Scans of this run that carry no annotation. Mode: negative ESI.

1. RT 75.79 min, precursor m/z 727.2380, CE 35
341.0929; 10
370.9603; 9
395.2463; 14
457.3727; 8
501.3035; 83
515.2833; 10
519.3305; 15
533.1812; 13
537.2098; 11
551.2130; 71
666.4222; 8
678.3452; 8
680.3175; 100
709.3183; 11

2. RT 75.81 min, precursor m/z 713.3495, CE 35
235.1437; 2
279.3494; 3
287.1618; 3
305.2219; 7
329.1916; 3
397.2313; 100
415.2650; 29
459.7516; 3
600.5934; 2
666.7276; 2
677.2565; 49
694.5057; 2

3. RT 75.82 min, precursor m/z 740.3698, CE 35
305.3664; 22
327.2464; 23
373.3722; 15
436.2542; 34
463.4623; 47
477.8866; 8
512.5040; 20
628.4418; 33
636.7205; 31
680.2607; 80
694.5749; 100
704.3047; 13
718.0192; 58
719.0863; 18

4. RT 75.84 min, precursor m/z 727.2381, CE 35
341.2878; 9
371.2395; 10
395.1249; 15
501.3443; 82
503.1708; 10
515.1210; 13
519.2101; 21
551.3489; 78
666.6070; 20
678.3868; 15
679.7363; 40
680.3797; 100
683.4880; 9
709.1655; 12

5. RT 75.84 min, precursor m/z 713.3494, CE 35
235.0302; 3
279.2226; 2
305.2094; 4
397.1974; 100
415.2661; 30
677.2973; 35

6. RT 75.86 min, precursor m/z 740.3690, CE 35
280.3139; 38
345.1805; 14
355.1595; 62
367.3510; 32
419.2584; 8
495.5125; 15
504.4916; 8
585.1971; 8
624.5317; 6
634.1999; 19
656.3732; 8
666.3477; 11
694.6662; 100
722.3985; 12

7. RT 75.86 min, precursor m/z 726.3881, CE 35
368.2908; 13
399.1815; 8
446.0621; 4
464.2741; 5
665.6218; 42
666.8269; 8
670.2551; 4
677.5135; 5
679.2064; 100
680.2777; 33
698.1895; 4
706.3486; 5
707.3196; 5
708.3510; 11

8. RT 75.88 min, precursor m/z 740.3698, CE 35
309.3062; 13
429.2997; 15
477.9296; 10
584.3555; 10
624.3600; 18
644.3216; 15
653.1767; 20
693.7172; 17
694.6021; 100
695.8292; 10
704.6021; 23
720.4054; 61
722.2003; 31
722.9772; 11

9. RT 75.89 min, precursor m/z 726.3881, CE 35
269.1674; 5
311.3654; 6
368.1030; 6
397.1119; 7
464.2993; 5
519.3299; 5
665.4910; 87
666.4758; 47
678.4127; 16
679.2702; 69
680.2529; 100
682.3510; 5
698.0798; 14
707.3036; 16

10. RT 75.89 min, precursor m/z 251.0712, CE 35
110.0376; 12
122.9984; 20
125.0177; 9
149.0734; 10
191.0253; 10
194.0597; 12
195.1162; 19
207.1285; 100
208.0834; 41
209.1993; 53
222.0696; 36
223.1421; 100
232.2558; 35
233.2107; 31

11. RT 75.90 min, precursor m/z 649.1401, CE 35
354.1294; 9
371.3335; 6
479.2015; 5
493.5286; 6
521.3555; 8
525.6870; 8
564.8093; 6
586.9040; 8
604.1963; 5
605.3049; 100
612.3582; 5
616.1840; 6
630.5290; 10
631.3793; 11

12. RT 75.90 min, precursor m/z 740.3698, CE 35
293.2345; 16
295.9926; 30
343.4026; 16
377.4126; 26
403.1600; 16
485.1439; 20
505.3860; 100
541.5329; 28
547.2234; 35
569.2394; 67
643.2216; 18
681.6603; 62
694.7924; 30
721.5358; 28

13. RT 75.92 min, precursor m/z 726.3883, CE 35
309.8559; 8
354.3173; 13
366.0781; 13
367.1474; 8
372.1648; 10
391.3736; 9
464.1839; 16
665.5347; 100
666.4836; 50
678.4759; 30
679.4343; 94
680.3515; 80
698.4659; 8
706.4919; 8

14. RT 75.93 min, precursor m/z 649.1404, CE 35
299.2321; 11
318.8970; 9
337.3069; 7
420.3917; 6
443.2653; 10
466.2942; 6
477.4199; 13
494.2370; 6
524.1486; 10
539.6664; 6
595.4107; 6
602.0797; 8
603.0297; 19
605.3419; 100

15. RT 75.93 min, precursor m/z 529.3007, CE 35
166.8575; 23
207.1404; 100
255.1575; 10
257.1129; 10
293.3097; 32
324.9801; 14
397.4633; 18
442.9882; 41
466.2557; 12
467.2410; 18
483.2268; 29
485.2298; 15
493.5457; 22
501.5086; 9

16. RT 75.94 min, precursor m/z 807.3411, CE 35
259.1936; 4
439.1146; 3
559.2130; 4
677.2355; 28
699.5771; 4
723.1722; 5
734.5676; 8
743.5823; 6
761.0209; 100
771.3793; 3
775.3560; 4
777.0536; 4
789.0153; 20
789.7337; 25

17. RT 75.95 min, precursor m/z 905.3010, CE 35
304.1218; 5
353.1396; 7
389.1010; 25
456.1191; 11
471.2366; 100
514.7915; 17
515.3929; 24
708.8433; 7
711.0432; 9
862.0347; 18
869.5069; 7
875.2929; 40
886.4289; 9
887.1811; 37

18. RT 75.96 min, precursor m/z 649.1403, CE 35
203.2456; 2
393.4336; 4
405.3031; 6
463.2998; 7
473.1255; 4
498.4482; 3
545.4660; 5
587.6215; 13
605.3889; 100
617.2464; 9
630.2488; 5
631.4534; 12
639.6065; 5
646.6501; 3

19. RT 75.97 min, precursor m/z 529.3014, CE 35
159.1445; 15
207.1402; 55
299.1444; 25
343.1628; 42
349.0527; 7
427.4409; 21
429.3185; 14
443.0508; 74
455.5376; 16
464.6868; 7
483.0586; 100
494.0398; 20
501.4608; 26
511.1968; 66

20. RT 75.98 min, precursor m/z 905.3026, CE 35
389.2363; 12
401.4512; 8
431.4313; 7
441.3045; 7
471.2677; 54
515.1746; 42
668.7158; 8
711.1540; 17
727.5395; 5
771.6183; 6
841.6122; 6
859.2310; 6
875.2471; 39
887.1884; 100

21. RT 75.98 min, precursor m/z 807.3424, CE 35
415.2784; 9
527.4324; 11
528.3082; 10
619.3362; 6
633.1135; 6
644.2817; 8
663.8513; 5
677.3421; 18
705.6579; 6
722.9318; 8
761.0158; 100
763.4570; 7
775.3872; 21
789.3885; 14

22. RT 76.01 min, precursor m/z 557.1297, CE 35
261.2990; 2
349.0573; 3
403.3819; 3
422.2554; 3
471.4384; 6
496.5999; 2
513.2446; 100

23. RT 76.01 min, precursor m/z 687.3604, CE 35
315.2181; 11
377.3102; 9
464.8820; 9
559.2752; 23
587.5513; 12
597.1702; 10
607.6580; 12
623.6250; 31
641.5659; 100
643.1318; 61
647.6039; 7
651.1862; 33
669.4418; 41
670.9848; 7

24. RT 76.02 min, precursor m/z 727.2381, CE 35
371.3267; 9
395.2879; 16
457.2389; 13
501.2161; 100
502.2090; 19
515.1569; 12
516.2427; 9
519.3544; 15
533.2363; 10
537.3735; 11
551.2824; 53
552.3686; 17
683.3795; 12
709.3197; 23

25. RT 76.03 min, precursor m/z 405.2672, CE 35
341.2380; 32
343.4131; 3
359.2656; 100
361.2679; 6
387.2260; 15

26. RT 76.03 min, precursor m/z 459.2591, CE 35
249.2581; 22
314.2458; 2
397.2986; 2
413.2093; 100
415.2916; 5
431.4587; 2
441.3266; 3
456.2234; 2

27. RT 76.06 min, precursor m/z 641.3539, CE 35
309.2807; 2
333.2036; 2
387.1777; 3
527.2321; 4
595.3248; 7
597.2394; 4
609.1682; 4
619.3858; 6
623.4346; 100

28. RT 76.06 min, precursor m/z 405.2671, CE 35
331.1369; 4
341.4182; 39
359.3380; 100
361.3282; 5
377.4076; 3
387.3539; 23
388.2995; 4

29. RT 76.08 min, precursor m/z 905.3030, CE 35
389.0766; 37
471.3082; 100
514.4496; 9
579.8455; 11
605.5211; 13
693.4171; 7
709.3207; 9
711.2642; 33
733.3469; 12
808.8505; 9
845.2113; 24
868.9829; 25
869.6503; 10
887.2913; 94

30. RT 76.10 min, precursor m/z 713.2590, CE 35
297.1288; 5
311.0170; 6
369.2182; 12
383.1342; 6
397.2239; 13
415.2010; 7
505.3690; 100
519.3372; 29
523.2770; 17
537.3508; 77
538.3718; 4
677.4437; 8
695.5217; 3
698.2546; 8

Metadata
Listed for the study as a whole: Petroselinum crispum, blank sample
Instrument: LTQ-FT (Thermo Fisher Scientific)
Sample: tissue: shoot; cultivar: Paramount; treatment: cultivation shelf grown, 15N labeled
Study: LC-MS analysis of parsley
